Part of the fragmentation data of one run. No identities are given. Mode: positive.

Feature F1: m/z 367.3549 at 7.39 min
mzs <- c(365.1328, 287.3107, 174.9807, 304.2392)
intensities <- c(999, 884, 735, 735)

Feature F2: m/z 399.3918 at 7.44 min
mzs <- c(341.2409, 234.0919, 342.2470, 397.2317, 235.0710, 369.2357, 341.1996, 275.1056, 324.2022, 325.2043)
intensities <- c(999, 618, 329, 251, 237, 193, 184, 161, 145, 140)

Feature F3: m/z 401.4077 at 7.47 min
mzs <- c(399.2484, 399.3043, 234.0904, 341.2440, 332.1693, 192.0892, 287.7952, 334.8548, 260.1568, 371.2638)
intensities <- c(999, 243, 207, 161, 134, 113, 102, 99, 97, 95)

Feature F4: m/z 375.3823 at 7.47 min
mzs <- c(373.2314, 288.9243, 228.1006, 225.1350, 205.0875, 149.1525, 373.1718, 258.1323, 329.8414, 352.8973)
intensities <- c(999, 420, 380, 366, 326, 306, 306, 300, 300, 293)

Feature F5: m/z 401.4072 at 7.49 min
mzs <- c(399.2512, 234.0919, 181.1225, 235.0925, 399.3070, 341.2442, 293.1983, 269.2215, 157.0098, 110.9577)
intensities <- c(999, 380, 90, 85, 84, 69, 68, 60, 59, 57)

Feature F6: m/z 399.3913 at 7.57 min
mzs <- c(231.0802, 234.0888, 357.1501, 109.1044, 194.1360, 312.9137, 177.9712, 330.2473, 105.0665, 308.2217)
intensities <- c(999, 725, 699, 662, 624, 624, 599, 587, 549, 549)

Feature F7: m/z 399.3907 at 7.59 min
mzs <- c(348.2655, 262.9513, 341.2552, 340.9060, 299.1991, 235.0784, 263.1417, 332.9364, 280.1013, 325.2584)
intensities <- c(999, 944, 927, 890, 835, 763, 745, 726, 690, 690)

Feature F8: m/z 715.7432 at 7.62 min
mzs <- c(371.2556, 369.2377, 367.2230, 309.2182, 368.2303, 372.2618, 370.2420, 310.2207, 423.7487, 614.8536)
intensities <- c(999, 915, 593, 546, 329, 258, 182, 167, 110, 108)

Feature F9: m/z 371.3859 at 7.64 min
mzs <- c(309.2191, 310.2212, 369.2376, 269.2229, 328.2307, 149.1299, 231.1706, 311.2242, 227.1811, 270.2299)
intensities <- c(999, 258, 166, 48, 48, 45, 32, 29, 28, 26)

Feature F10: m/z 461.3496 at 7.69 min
mzs <- c(443.1770, 444.1808, 445.1782, 459.3042, 418.8755, 297.0843, 345.1700, 177.1361, 423.1149, 459.2670)
intensities <- c(999, 453, 200, 169, 88, 84, 76, 75, 73, 70)

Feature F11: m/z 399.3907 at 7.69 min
mzs <- c(207.0966, 116.0493, 397.1099, 252.0694, 354.0173, 317.1844, 396.2635, 111.1194, 342.3218, 341.2476)
intensities <- c(999, 679, 601, 582, 582, 553, 553, 524, 524, 514)

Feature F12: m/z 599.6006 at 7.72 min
mzs <- c(312.1968, 228.1004, 310.1799, 313.1972, 229.1057, 311.1798, 128.9582, 262.2997, 135.1293, 221.0846)
intensities <- c(999, 792, 719, 554, 147, 134, 103, 99, 97, 92)

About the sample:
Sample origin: Cyanobacteria
Acquired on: maXis
Study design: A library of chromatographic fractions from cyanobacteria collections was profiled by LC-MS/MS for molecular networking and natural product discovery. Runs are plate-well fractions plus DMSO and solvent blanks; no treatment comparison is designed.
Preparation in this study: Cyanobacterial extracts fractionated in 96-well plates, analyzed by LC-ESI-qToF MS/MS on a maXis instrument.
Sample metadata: method: LC-ESI-qToF MS/MS, maXis
Study: Cyanobacteria
Accession: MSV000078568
